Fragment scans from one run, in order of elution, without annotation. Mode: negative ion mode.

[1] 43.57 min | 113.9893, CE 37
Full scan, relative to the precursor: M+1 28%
50.6201 92
56.2894 98
83.1279 88
94.0441 87
105.8247 91
107.7964 100
109.5746 100

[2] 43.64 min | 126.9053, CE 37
126.9054 100

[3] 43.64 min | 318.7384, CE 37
126.9056 25
307.1224 4
311.7186 4
318.7390 100

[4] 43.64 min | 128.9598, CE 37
52.7151 67
59.0902 83
94.3791 85
100.4411 85
102.6325 100
123.6416 79

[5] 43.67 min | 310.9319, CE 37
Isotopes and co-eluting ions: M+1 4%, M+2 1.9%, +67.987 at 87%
118.9666 9
146.9616 21
161.0886 8
174.9564 100

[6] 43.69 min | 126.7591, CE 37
126.9055 100

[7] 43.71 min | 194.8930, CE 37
126.9053 100
194.8931 3

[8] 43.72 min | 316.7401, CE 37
112.9860 17
126.9053 24
134.8924 2
316.7402 100

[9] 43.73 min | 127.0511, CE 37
126.9054 100

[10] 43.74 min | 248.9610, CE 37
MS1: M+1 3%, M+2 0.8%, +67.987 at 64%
52.0662 10
59.1623 9
71.2855 58
112.1734 9
112.9860 100
128.5281 10
241.1444 11

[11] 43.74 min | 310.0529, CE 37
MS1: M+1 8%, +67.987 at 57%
101.9931 46
102.0565 100
170.0441 72
174.0775 67
178.0540 52
273.1411 63

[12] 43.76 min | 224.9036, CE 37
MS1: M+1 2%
126.9054 100

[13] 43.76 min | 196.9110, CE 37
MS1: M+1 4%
81.7796 5
121.0955 4
126.9055 100
131.3174 4
196.9113 9

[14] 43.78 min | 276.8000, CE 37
54.1997 2
61.7937 3
67.6901 2
87.8267 2
93.6021 2
93.9663 2
122.4138 3
125.4909 3
126.9054 100
139.7424 2
151.5444 2
214.3182 2
276.8000 79

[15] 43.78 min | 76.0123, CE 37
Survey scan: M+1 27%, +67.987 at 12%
58.1627 19
62.8797 19
65.5600 25
76.0125 100

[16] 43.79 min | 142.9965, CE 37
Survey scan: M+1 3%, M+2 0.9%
56.0268 6
56.7468 5
61.6413 6
62.3489 7
72.1339 13
75.0089 100
75.1635 6

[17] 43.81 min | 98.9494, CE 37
56.2961 2
56.6317 2
63.5586 2
78.3245 3
82.9543 2
98.9493 100

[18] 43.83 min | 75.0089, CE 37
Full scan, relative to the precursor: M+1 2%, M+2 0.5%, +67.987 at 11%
72.9933 7
75.0089 100

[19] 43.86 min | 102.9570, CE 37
58.2441 85
77.1577 92
78.7685 100
94.5525 88
97.5455 73

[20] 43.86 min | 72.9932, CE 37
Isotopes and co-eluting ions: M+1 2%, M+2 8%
63.6362 90
64.9950 100

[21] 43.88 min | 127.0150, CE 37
126.9053 100
127.0491 1

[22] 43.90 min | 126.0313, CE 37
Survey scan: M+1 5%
59.4966 100
60.4200 98
91.8331 100
116.2890 85

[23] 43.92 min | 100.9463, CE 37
79.8186 7
100.9465 100

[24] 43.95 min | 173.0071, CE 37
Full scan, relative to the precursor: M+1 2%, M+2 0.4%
66.9193 2
75.0090 100
101.1301 3
154.9478 53

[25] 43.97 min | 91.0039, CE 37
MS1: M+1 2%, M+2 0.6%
64.1558 49
72.5520 100
77.1558 53
81.7676 59

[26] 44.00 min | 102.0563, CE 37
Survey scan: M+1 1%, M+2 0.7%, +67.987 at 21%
72.9766 100
88.2113 63
102.0563 96

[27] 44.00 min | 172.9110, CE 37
75.0089 100
114.9924 3
154.9478 57

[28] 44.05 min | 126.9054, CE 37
126.9054 100

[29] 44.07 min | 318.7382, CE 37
50.9714 6
126.9051 16
252.8684 7
318.7378 100

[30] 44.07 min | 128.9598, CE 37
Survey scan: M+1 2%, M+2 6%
50.1544 52
51.1788 44
63.2415 54
72.0768 100
77.7584 45
98.9800 53

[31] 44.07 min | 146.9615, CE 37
50.8209 85
53.6071 90
70.3773 100
77.9232 85
86.2221 98

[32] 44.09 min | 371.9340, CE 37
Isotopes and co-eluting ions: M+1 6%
58.2422 15
73.5042 17
126.9055 100
183.2964 18
316.7712 19

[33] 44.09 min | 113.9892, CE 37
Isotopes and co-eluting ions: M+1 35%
52.7867 94
57.5786 85
57.9742 84
62.4582 100

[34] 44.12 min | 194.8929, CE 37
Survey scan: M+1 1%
126.9054 100
194.8934 3

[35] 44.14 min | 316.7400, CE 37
112.9861 16
126.9055 21
135.1040 2
316.7401 100

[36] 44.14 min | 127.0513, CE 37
126.9053 100

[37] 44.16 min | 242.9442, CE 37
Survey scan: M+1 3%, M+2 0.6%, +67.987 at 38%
71.6807 30
118.9664 12
119.6590 6
125.3940 5
126.5378 6
146.9619 62
174.9566 100

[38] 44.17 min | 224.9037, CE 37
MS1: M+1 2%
126.9054 100

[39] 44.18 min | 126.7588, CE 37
126.9053 100
127.0516 1

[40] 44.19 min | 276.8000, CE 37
88.1151 2
126.9054 100
155.0841 2
276.8001 63

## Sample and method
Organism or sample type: Mus musculus
MS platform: Thermo Q Exactive Plus Orbitrap
Run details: treatment: 5 mM glutamine resupply after glutamine-free medium; material: primary hepatocytes; time: 60 min after glutamine; genotype: wild type; chromatography: Other; HILICpak VT50 2D column (150 mm x 2.0 mm, 5 µm particle size, Shodex, Japan)
Study: GLS2KO vs WT mouse hepatocytes
